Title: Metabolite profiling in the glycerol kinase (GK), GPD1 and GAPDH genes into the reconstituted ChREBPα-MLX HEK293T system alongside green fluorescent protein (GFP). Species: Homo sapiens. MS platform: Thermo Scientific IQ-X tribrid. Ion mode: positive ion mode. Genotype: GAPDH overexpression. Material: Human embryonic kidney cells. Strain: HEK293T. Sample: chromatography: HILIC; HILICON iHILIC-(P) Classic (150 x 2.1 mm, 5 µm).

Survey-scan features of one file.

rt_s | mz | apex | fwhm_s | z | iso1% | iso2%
473 | 292.103 | 1.3e5 | 6 | - | - | -
473 | 345.127 | 1.3e5 | 6 | - | - | -
473 | 349.118 | 1.3e5 | 7 | - | - | -
473 | 168.066 | 1.1e5 | 9 | - | - | -
473 | 194.118 | 9.9e4 | 12 | - | - | -
473 | 362.085 | 9.6e4 | 7 | - | - | -
473 | 306.264 | 9.4e4 | 6 | - | - | -
473 | 170.093 | 9.2e4 | 9 | - | - | -
473 | 150.058 | 8.7e4 | 30 | - | - | -
473 | 70.037 | 8.4e4 | 6 | - | - | -
473 | 92.037 | 8.3e4 | 10 | - | - | -
473 | 343.165 | 8.2e4 | 7 | - | - | -
473 | 401.215 | 8.1e4 | 6 | - | - | -
473 | 173.092 | 7.9e4 | 15 | - | - | -
473 | 176.103 | 7.8e4 | 6 | - | - | -
473 | 297.085 | 7.8e4 | 9 | - | - | -
473 | 247.167 | 7.6e4 | 7 | - | - | -
473 | 177.124 | 7.5e4 | 14 | - | - | -
473 | 102.066 | 6.3e4 | 14 | - | - | -
473 | 306.077 | 6.1e4 | 9 | - | - | -
473 | 133.105 | 6.0e4 | 9 | - | - | -
473 | 348.044 | 5.6e4 | 7 | - | - | -
473 | 188.176 | 5.0e4 | 7 | - | - | -
473 | 347.193 | 5.0e4 | 7 | - | - | -
473 | 82.065 | 4.7e4 | 7 | - | - | -
473 | 141.066 | 4.6e4 | 9 | - | - | -
473 | 138.066 | 4.2e4 | 15 | - | - | -
473 | 220.118 | 4.2e4 | 9 | - | - | -
473 | 96.044 | 4.0e4 | 9 | - | - | -
473 | 97.076 | 3.9e4 | 15 | - | - | -
474 | 87.046 | 2.7e5 | 7 | - | - | -
474 | 249.108 | 2.5e5 | 7 | - | - | -
474 | 355.235 | 2.3e5 | 10 | - | - | -
474 | 164.056 | 2.1e5 | 6 | - | - | -
474 | 246.080 | 1.7e5 | 9 | - | - | -
474 | 218.114 | 1.6e5 | 7 | - | - | -
474 | 286.151 | 1.2e5 | 6 | - | - | -
474 | 456.202 | 1.1e5 | 6 | - | - | -
474 | 301.188 | 1.1e5 | 6 | - | - | -
474 | 589.284 | 1.0e5 | 6 | - | - | -
474 | 231.098 | 8.4e4 | 6 | - | - | -
474 | 150.055 | 4.4e4 | 9 | - | - | -
474 | 121.966 | 4.1e4 | 15 | - | - | -
474 | 148.097 | 3.6e4 | 7 | - | - | -
474 | 163.054 | 3.5e4 | 6 | - | - | -
474 | 127.050 | 3.4e4 | 9 | - | - | -
476 | 304.162 | 5.5e5 | 7 | - | - | -
476 | 131.082 | 4.2e5 | 7 | - | - | -
476 | 152.049 | 3.9e5 | 6 | - | - | -
476 | 246.182 | 3.2e5 | 8 | - | - | -
476 | 219.098 | 2.5e5 | 9 | - | - | -
476 | 234.020 | 1.3e5 | 6 | - | - | -
476 | 271.104 | 1.1e5 | 11 | - | - | -
477 | 101.060 | 4.6e5 | 8 | - | - | -
477 | 395.162 | 3.3e5 | 18 | - | - | -
477 | 100.076 | 2.1e5 | 8 | - | - | -
477 | 146.027 | 1.8e5 | 10 | - | - | -
479 | 427.107 | 5.4e5 | 12 | - | - | -
479 | 411.166 | 3.4e5 | 11 | - | - | -
479 | 235.635 | 2.2e5 | 8 | - | - | -
479 | 452.188 | 9.9e4 | 11 | - | - | -
479 | 366.025 | 9.2e4 | 8 | - | - | -
479 | 353.124 | 7.8e4 | 14 | - | - | -
479 | 340.029 | 7.4e4 | 21 | - | - | -
479 | 491.158 | 7.0e4 | 15 | - | - | -
479 | 307.108 | 6.2e4 | 6 | - | - | -
479 | 264.055 | 5.6e4 | 6 | - | - | -
480 | 125.000 | 5.7e5 | 14 | - | - | -
480 | 315.143 | 5.1e5 | 8 | - | - | -
480 | 184.058 | 4.6e5 | 11 | - | - | -
480 | 120.102 | 4.3e5 | 20 | - | - | -
480 | 441.177 | 2.2e5 | 12 | - | - | -
480 | 146.118 | 2.0e5 | 11 | - | - | -
480 | 130.061 | 1.7e5 | 9 | - | - | -
480 | 578.228 | 1.5e5 | 8 | - | - | -
480 | 238.045 | 1.2e5 | 11 | - | - | -
480 | 613.160 | 1.0e5 | 19 | - | - | -
480 | 345.106 | 8.5e4 | 8 | - | - | -
480 | 531.080 | 4.8e4 | 6 | - | - | -
482 | 405.096 | 2.2e5 | 8 | - | - | -
482 | 91.784 | 2.1e5 | 9 | - | - | -
482 | 389.122 | 2.0e5 | 9 | - | - | -
482 | 91.786 | 1.9e5 | 9 | - | - | -
482 | 320.037 | 1.9e5 | 9 | - | - | -
482 | 242.060 | 1.8e5 | 8 | - | - | -
482 | 184.733 | 1.6e5 | 12 | - | - | -
482 | 407.116 | 1.5e5 | 7 | - | - | -
482 | 183.417 | 1.5e5 | 12 | - | - | -
483 | 102.091 | 3.2e5 | 12 | - | - | -
483 | 254.019 | 1.3e5 | 9 | - | - | -
483 | 369.119 | 9.9e4 | 9 | - | - | -
483 | 92.037 | 9.5e4 | 87 | - | - | -
483 | 276.156 | 5.4e4 | 9 | - | - | -
485 | 186.053 | 1.4e5 | 12 | - | - | -
485 | 230.186 | 1.2e5 | 12 | - | - | -
486 | 345.035 | 2.7e5 | 6 | - | - | -
486 | 356.087 | 2.5e5 | 8 | - | - | -
486 | 378.069 | 2.4e5 | 8 | - | - | -
486 | 363.077 | 1.6e5 | 8 | - | - | -
486 | 263.054 | 1.6e5 | 23 | - | - | -
